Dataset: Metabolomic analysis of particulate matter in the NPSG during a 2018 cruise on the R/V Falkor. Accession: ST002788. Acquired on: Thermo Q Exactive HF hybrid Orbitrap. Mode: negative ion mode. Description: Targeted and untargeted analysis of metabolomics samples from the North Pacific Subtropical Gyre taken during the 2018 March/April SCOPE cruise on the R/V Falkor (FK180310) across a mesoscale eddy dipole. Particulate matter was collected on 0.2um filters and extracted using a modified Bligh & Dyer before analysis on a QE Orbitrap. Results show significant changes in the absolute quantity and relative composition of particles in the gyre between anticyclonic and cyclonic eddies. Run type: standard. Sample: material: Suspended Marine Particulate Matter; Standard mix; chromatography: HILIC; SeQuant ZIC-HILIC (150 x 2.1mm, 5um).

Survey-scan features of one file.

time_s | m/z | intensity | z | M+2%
468 | 190.073 | 9.6e4 | - | -
468 | 213.089 | 9.5e4 | - | -
468 | 136.978 | 8.7e4 | - | -
469 | 120.056 | 5.7e5 | - | -
469 | 148.051 | 5.6e5 | - | -
469 | 105.045 | 5.6e5 | - | -
469 | 123.055 | 5.3e5 | - | -
469 | 121.051 | 5.2e5 | - | -
469 | 136.051 | 5.0e5 | - | -
469 | 171.067 | 4.8e5 | - | -
469 | 134.035 | 4.6e5 | - | -
469 | 157.051 | 4.4e5 | - | -
469 | 163.062 | 4.3e5 | - | -
469 | 118.040 | 4.2e5 | - | -
469 | 133.051 | 4.0e5 | - | -
469 | 66.009 | 3.6e5 | - | -
469 | 147.067 | 3.0e5 | - | -
469 | 124.051 | 2.8e5 | - | -
469 | 110.035 | 2.8e5 | - | -
469 | 186.078 | 2.7e5 | - | -
469 | 111.055 | 2.5e5 | - | -
469 | 189.077 | 2.3e5 | - | -
469 | 144.056 | 2.2e5 | - | -
469 | 187.062 | 1.9e5 | - | -
469 | 90.009 | 1.8e5 | - | -
469 | 146.071 | 1.8e5 | - | -
469 | 134.071 | 1.7e5 | - | -
469 | 108.056 | 1.7e5 | - | -
469 | 93.008 | 1.7e5 | - | -
469 | 202.073 | 1.7e5 | - | -
469 | 172.062 | 1.6e5 | - | -
469 | 149.046 | 1.6e5 | - | -
469 | 160.051 | 1.5e5 | - | -
469 | 225.089 | 1.4e5 | - | -
469 | 133.040 | 1.3e5 | - | -
469 | 150.030 | 1.2e5 | - | -
469 | 210.078 | 1.2e5 | - | -
469 | 346.872 | 1.1e5 | - | -
469 | 97.039 | 1.0e5 | - | -
469 | 191.093 | 8.3e4 | - | -
469 | 217.072 | 7.5e4 | - | -
470 | 293.176 | 9.9e4 | - | -
471 | 291.145 | 9.6e4 | - | -
472 | 60.870 | 5.5e5 | - | -
473 | 95.024 | 2.2e5 | - | -
473 | 99.019 | 1.2e5 | - | -
474 | 116.071 | 1.5e5 | - | -
474 | 348.870 | 1.0e5 | - | -
475 | 60.974 | 1.6e5 | - | -
475 | 227.333 | 1.4e5 | - | -
475 | 99.008 | 1.3e5 | - | -
475 | 307.140 | 8.4e4 | - | -
477 | 61.017 | 4.6e5 | - | -
478 | 60.979 | 1.4e5 | - | -
478 | 61.027 | 2.5e5 | - | -
478 | 151.025 | 1.9e5 | - | -
478 | 317.161 | 7.6e4 | - | -
480 | 103.027 | 8.3e4 | - | -
481 | 198.078 | 1.7e5 | - | -
481 | 256.947 | 1.2e5 | - | -
481 | 193.973 | 1.1e5 | - | -
482 | 130.040 | 5.5e5 | - | -
482 | 157.051 | 5.4e5 | - | -
482 | 131.035 | 5.3e5 | - | -
482 | 65.013 | 5.0e5 | - | -
482 | 82.029 | 5.0e5 | - | -
482 | 134.035 | 5.0e5 | - | -
482 | 171.067 | 4.9e5 | - | -
482 | 133.051 | 4.6e5 | - | -
482 | 159.066 | 3.9e5 | - | -
482 | 90.009 | 3.7e5 | - | -
482 | 122.035 | 3.5e5 | - | -
482 | 186.078 | 3.5e5 | - | -
482 | 175.061 | 2.8e5 | - | -
482 | 121.040 | 2.6e5 | - | -
482 | 96.055 | 2.3e5 | - | -
482 | 146.071 | 2.1e5 | - | -
482 | 162.066 | 2.1e5 | - | -
482 | 99.019 | 1.9e5 | - | -
482 | 254.882 | 1.8e5 | - | -
482 | 187.062 | 1.7e5 | - | -
482 | 133.040 | 1.6e5 | - | -
482 | 134.071 | 1.6e5 | - | -
482 | 149.046 | 1.6e5 | - | -
482 | 108.056 | 1.5e5 | - | -
482 | 165.077 | 1.2e5 | - | -
482 | 97.039 | 1.2e5 | - | -
482 | 160.051 | 1.1e5 | - | -
482 | 200.093 | 9.0e4 | - | -
483 | 114.018 | 2.0e5 | - | -
484 | 60.870 | 5.5e5 | - | -
484 | 61.036 | 1.9e5 | - | -
485 | 107.024 | 3.6e5 | - | -
485 | 86.024 | 3.3e5 | - | -
485 | 108.019 | 2.0e5 | - | -
485 | 93.008 | 1.6e5 | - | -
485 | 161.046 | 1.4e5 | - | -
485 | 186.061 | 1.1e5 | - | -
486 | 146.081 | 3.2e5 | - | -
486 | 171.847 | 2.4e5 | - | -
486 | 157.000 | 1.5e5 | - | -
487 | 149.994 | 1.1e5 | - | -
488 | 308.676 | 1.5e5 | - | -
488 | 146.035 | 7.6e4 | - | -
488 | 217.108 | 9.6e4 | - | -
489 | 304.680 | 4.0e5 | - | -
489 | 184.822 | 3.7e5 | - | -
489 | 61.009 | 1.8e5 | - | -
489 | 153.066 | 7.7e4 | - | -
490 | 299.685 | 4.4e5 | - | -
490 | 306.678 | 3.0e5 | - | -
490 | 185.082 | 1.3e5 | - | -
491 | 224.762 | 4.5e5 | - | -
491 | 60.957 | 2.9e5 | - | -
492 | 222.764 | 5.0e5 | - | -
492 | 180.826 | 3.6e5 | - | -
492 | 307.677 | 2.4e5 | - | -
492 | 394.817 | 2.2e5 | - | -
492 | 61.006 | 1.4e5 | - | -
492 | 198.956 | 1.4e5 | - | -
492 | 263.114 | 1.3e5 | - | -
492 | 178.843 | 1.1e5 | - | -
492 | 160.842 | 8.8e4 | - | -
493 | 390.821 | 4.8e5 | - | -
493 | 136.957 | 9.0e4 | - | -
494 | 65.997 | 3.1e5 | - | -
494 | 226.761 | 1.3e5 | - | -
494 | 273.135 | 1.2e5 | - | -
494 | 243.124 | 1.1e5 | - | -
494 | 135.055 | 8.9e4 | - | -
495 | 82.040 | 5.7e5 | - | -
495 | 68.013 | 4.6e5 | - | -
495 | 148.051 | 4.6e5 | - | -
495 | 66.009 | 4.5e5 | - | -
495 | 136.051 | 4.5e5 | - | -
495 | 81.045 | 4.2e5 | - | -
495 | 150.066 | 3.7e5 | - | -
495 | 123.055 | 3.6e5 | - | -
495 | 163.062 | 3.6e5 | - | -
495 | 95.024 | 3.0e5 | - | -
495 | 111.055 | 2.8e5 | - | -
495 | 162.066 | 2.0e5 | - | -
495 | 177.077 | 2.0e5 | - | -
495 | 125.035 | 1.9e5 | - | -
495 | 96.910 | 1.1e5 | - | -
495 | 128.034 | 1.0e5 | - | -
496 | 220.766 | 2.4e5 | - | -
496 | 300.685 | 1.0e5 | - | -
496 | 140.018 | 9.7e4 | - | -
497 | 322.065 | 3.2e5 | - | -
497 | 61.009 | 1.7e5 | - | -
497 | 227.333 | 1.4e5 | - | -
497 | 60.870 | 5.0e5 | - | -
498 | 61.036 | 2.3e5 | - | -
498 | 152.970 | 1.7e5 | - | -
498 | 80.011 | 1.1e5 | - | -
499 | 61.027 | 2.1e5 | - | -
499 | 134.984 | 8.8e4 | - | -
500 | 60.974 | 1.9e5 | - | -
500 | 201.113 | 1.6e5 | - | -
501 | 172.976 | 2.2e5 | - | -
502 | 192.972 | 4.0e5 | - | -
502 | 61.017 | 1.7e5 | - | -
502 | 134.071 | 1.1e5 | - | -
503 | 130.040 | 2.5e5 | - | -
503 | 121.040 | 1.5e5 | - | -
503 | 93.008 | 1.5e5 | - | -
503 | 146.035 | 9.2e4 | - | -
504 | 63.999 | 1.5e5 | - | -
504 | 174.940 | 9.0e4 | - | -
505 | 167.851 | 5.0e5 | - | -
505 | 99.008 | 1.0e5 | - | -
506 | 94.913 | 1.2e5 | - | -
506 | 333.156 | 1.1e5 | - | -
506 | 61.005 | 1.3e5 | - | -
507 | 131.035 | 3.8e5 | - | -
507 | 129.091 | 1.6e5 | - | -
508 | 302.683 | 2.8e5 | - | -
508 | 216.089 | 9.5e4 | - | -
508 | 136.978 | 9.4e4 | - | -
508 | 128.034 | 8.4e4 | - | -
509 | 191.975 | 3.8e5 | - | -
509 | 206.952 | 1.9e5 | - | -
509 | 117.091 | 9.2e4 | - | -
509 | 165.019 | 9.1e4 | - | -
509 | 135.970 | 8.6e4 | - | -
510 | 135.982 | 2.4e5 | - | -
510 | 97.039 | 1.1e5 | - | -
511 | 155.999 | 5.5e5 | - | -
511 | 213.073 | 1.1e5 | - | -
511 | 157.015 | 1.0e5 | - | -
512 | 205.071 | 4.7e5 | - | -
512 | 144.056 | 1.2e5 | - | -
512 | 198.956 | 1.1e5 | - | -
512 | 171.138 | 9.8e4 | - | -
513 | 134.960 | 4.4e5 | - | -
513 | 231.087 | 1.5e5 | - | -
513 | 149.046 | 1.4e5 | - | -
513 | 193.973 | 1.4e5 | - | -
513 | 137.939 | 1.2e5 | - | -
513 | 105.959 | 1.1e5 | - | -
513 | 146.081 | 8.6e4 | - | -
514 | 227.331 | 1.7e5 | - | -
514 | 84.008 | 1.5e5 | - | -
514 | 201.077 | 1.3e5 | - | -
515 | 243.124 | 1.4e5 | - | -
515 | 99.019 | 1.3e5 | - | -
515 | 74.024 | 1.1e5 | - | -
515 | 61.002 | 2.3e5 | - | -
515 | 256.947 | 9.2e4 | - | -
515 | 239.106 | 6.3e4 | - | -
515 | 194.969 | 6.2e4 | - | -
516 | 157.997 | 1.9e5 | - | -
516 | 143.070 | 1.4e5 | - | -
516 | 119.034 | 1.4e5 | - | -
516 | 146.071 | 1.3e5 | - | -
516 | 273.135 | 6.5e4 | - | -
517 | 263.114 | 1.5e5 | - | -
518 | 148.961 | 4.9e5 | - | -
518 | 252.884 | 1.7e5 | - | -
519 | 60.870 | 4.7e5 | - | -
519 | 157.000 | 1.8e5 | - | -
519 | 156.997 | 6.7e4 | - | -
520 | 171.067 | 4.2e5 | - | -
520 | 107.043 | 3.7e5 | - | -
520 | 118.040 | 3.7e5 | - | -
520 | 186.078 | 3.0e5 | - | -
520 | 173.082 | 2.1e5 | - | -
520 | 198.078 | 1.7e5 | - | -
520 | 172.062 | 1.7e5 | - | -
520 | 187.061 | 1.5e5 | - | -
520 | 114.018 | 1.4e5 | - | -
520 | 61.009 | 1.2e5 | - | -
521 | 302.007 | 5.0e5 | - | -
521 | 300.009 | 4.3e5 | - | -
521 | 136.978 | 9.7e4 | - | -
521 | 213.149 | 9.4e4 | - | -
521 | 245.103 | 6.7e4 | - | -
522 | 257.048 | 1.4e5 | - | -
523 | 60.974 | 1.3e5 | - | -
523 | 123.901 | 4.6e5 | - | -
523 | 348.870 | 2.8e5 | - | -
523 | 116.047 | 2.6e5 | - | -
523 | 97.065 | 8.6e4 | - | -
524 | 60.967 | 4.4e5 | - | -
524 | 346.872 | 3.8e5 | - | -
524 | 180.066 | 1.3e5 | - | -
524 | 136.957 | 1.0e5 | - | -
524 | 127.896 | 1.0e5 | - | -
524 | 96.008 | 7.2e4 | - | -
525 | 125.899 | 2.1e5 | - | -
525 | 66.009 | 1.6e5 | - | -
525 | 84.008 | 1.4e5 | - | -
525 | 260.730 | 1.2e5 | - | -
525 | 80.011 | 1.1e5 | - | -
525 | 214.081 | 1.0e5 | - | -
526 | 258.733 | 1.5e5 | - | -
526 | 117.003 | 1.0e5 | - | -
526 | 149.994 | 9.8e4 | - | -
526 | 174.940 | 9.2e4 | - | -
527 | 176.817 | 3.7e5 | - | -
527 | 257.734 | 3.3e5 | - | -
527 | 259.732 | 2.6e5 | - | -
527 | 256.059 | 1.3e5 | - | -
527 | 119.034 | 9.2e4 | - | -
527 | 217.108 | 9.0e4 | - | -
528 | 214.783 | 1.3e5 | - | -
528 | 76.997 | 1.0e5 | - | -
528 | 165.018 | 9.5e4 | - | -
528 | 99.008 | 9.3e4 | - | -
528 | 261.729 | 7.3e4 | - | -
529 | 163.062 | 2.5e5 | - | -
529 | 61.009 | 1.2e5 | - | -
529 | 121.040 | 1.0e5 | - | -
530 | 61.027 | 3.0e5 | - | -
530 | 211.786 | 1.9e5 | - | -
531 | 155.070 | 5.8e4 | - | -
532 | 262.093 | 2.8e5 | - | -
532 | 180.812 | 2.7e5 | - | -
532 | 213.784 | 2.6e5 | - | -
532 | 173.828 | 1.2e5 | - | -
532 | 137.034 | 9.4e4 | - | -
532 | 217.779 | 8.4e4 | - | -
532 | 146.071 | 7.3e4 | - | -
533 | 215.781 | 1.9e5 | - | -
533 | 134.986 | 5.5e4 | - | -
534 | 304.104 | 1.0e5 | - | -
534 | 136.978 | 8.9e4 | - | -
534 | 133.040 | 6.2e4 | - | -
534 | 199.804 | 1.0e5 | - | -
535 | 162.838 | 3.2e5 | - | -
535 | 197.807 | 1.9e5 | - | -
535 | 195.810 | 1.7e5 | - | -
535 | 154.944 | 1.3e5 | - | -
535 | 185.082 | 1.3e5 | - | -
536 | 182.824 | 6.5e4 | - | -
538 | 171.831 | 3.7e5 | - | -
538 | 459.139 | 3.6e5 | - | -
538 | 60.974 | 1.5e5 | - | -
538 | 61.010 | 1.3e5 | - | -
540 | 209.941 | 1.2e5 | - | -
540 | 168.924 | 8.1e4 | - | -
541 | 128.034 | 1.0e5 | - | -
541 | 275.062 | 9.3e4 | - | -
541 | 171.138 | 8.4e4 | - | -
541 | 190.943 | 7.1e4 | - | -
542 | 134.894 | 1.6e5 | - | -
542 | 187.097 | 1.6e5 | - | -
542 | 97.065 | 8.5e4 | - | -
542 | 160.841 | 8.0e4 | - | -
542 | 129.003 | 7.4e4 | - | -
543 | 60.967 | 4.9e5 | - | -
543 | 210.938 | 1.5e5 | - | -
543 | 245.086 | 1.3e5 | - | -
543 | 203.092 | 1.1e5 | - | -
543 | 254.096 | 9.6e4 | - | -
543 | 211.939 | 6.7e4 | - | -
543 | 96.008 | 5.8e4 | - | -
543 | 208.941 | 2.6e5 | - | -
543 | 71.013 | 1.1e5 | - | -
544 | 131.035 | 5.9e5 | - | -
544 | 92.024 | 5.0e5 | - | -
544 | 121.051 | 4.9e5 | - | -
544 | 120.056 | 4.6e5 | - | -
544 | 148.051 | 4.4e5 | - | -
544 | 171.067 | 4.3e5 | - | -
544 | 118.040 | 4.1e5 | - | -
544 | 134.035 | 4.0e5 | - | -
544 | 163.062 | 3.9e5 | - | -
544 | 133.051 | 3.7e5 | - | -
544 | 157.051 | 3.7e5 | - | -
544 | 122.035 | 3.6e5 | - | -
544 | 159.066 | 3.2e5 | - | -
544 | 175.061 | 3.0e5 | - | -
544 | 144.056 | 2.4e5 | - | -
544 | 189.077 | 2.3e5 | - | -
544 | 147.067 | 2.1e5 | - | -
544 | 198.078 | 1.7e5 | - | -
544 | 202.072 | 1.6e5 | - | -
544 | 186.113 | 1.5e5 | - | -
544 | 111.019 | 1.0e5 | - | -
545 | 74.961 | 8.4e4 | - | -
545 | 311.039 | 8.2e4 | - | -
545 | 136.876 | 5.7e4 | - | -
545 | 212.935 | 5.5e4 | - | -
546 | 142.086 | 1.4e5 | - | -
546 | 134.071 | 5.0e4 | - | -
547 | 461.136 | 9.8e4 | - | -
547 | 165.018 | 7.9e4 | - | -
548 | 119.034 | 1.1e5 | - | -
548 | 117.055 | 6.9e4 | - | -
548 | 128.034 | 5.6e4 | - | -
549 | 230.103 | 1.7e5 | - | -
549 | 134.984 | 5.4e4 | - | -
549 | 171.138 | 5.3e4 | - | -
551 | 138.859 | 1.0e5 | - | -
551 | 105.959 | 5.9e4 | - | -
552 | 172.841 | 1.5e5 | - | -
552 | 61.998 | 9.8e4 | - | -
553 | 176.836 | 1.3e5 | - | -
553 | 230.901 | 1.1e5 | - | -
553 | 103.998 | 4.7e4 | - | -
554 | 60.869 | 3.1e5 | - | -
554 | 174.838 | 1.7e5 | - | -
554 | 60.978 | 6.4e4 | - | -
554 | 60.983 | 4.7e5 | - | -
554 | 136.880 | 8.2e4 | - | -
554 | 122.024 | 4.2e4 | - | -
555 | 245.103 | 5.0e4 | - | -
557 | 211.939 | 6.6e4 | - | -
557 | 228.872 | 5.9e4 | - | -
558 | 263.114 | 5.2e4 | - | -
559 | 187.061 | 9.6e4 | - | -
559 | 138.019 | 5.2e4 | - | -
560 | 60.983 | 4.5e5 | - | -
561 | 169.917 | 2.1e5 | - | -
561 | 246.057 | 9.8e4 | - | -
561 | 204.857 | 7.8e4 | - | -
561 | 100.003 | 5.8e4 | - | -
562 | 215.860 | 1.3e5 | - | -
562 | 216.124 | 8.3e4 | - | -
562 | 232.869 | 7.8e4 | - | -
562 | 188.903 | 6.5e4 | - | -
562 | 460.143 | 6.2e4 | - | -
562 | 165.019 | 5.6e4 | - | -
562 | 259.119 | 5.4e4 | - | -
563 | 210.840 | 2.3e5 | - | -
564 | 61.003 | 2.3e5 | - | -
565 | 205.849 | 1.8e5 | - | -
565 | 65.997 | 1.7e5 | - | -
565 | 108.019 | 1.1e5 | - | -
565 | 99.019 | 1.0e5 | - | -
565 | 121.040 | 8.3e4 | - | -
565 | 114.018 | 8.1e4 | - | -
565 | 96.008 | 8.0e4 | - | -
565 | 214.903 | 6.9e4 | - | -
565 | 135.970 | 5.4e4 | - | -
566 | 131.035 | 3.4e5 | - | -
566 | 92.024 | 3.2e5 | - | -
566 | 136.051 | 3.1e5 | - | -
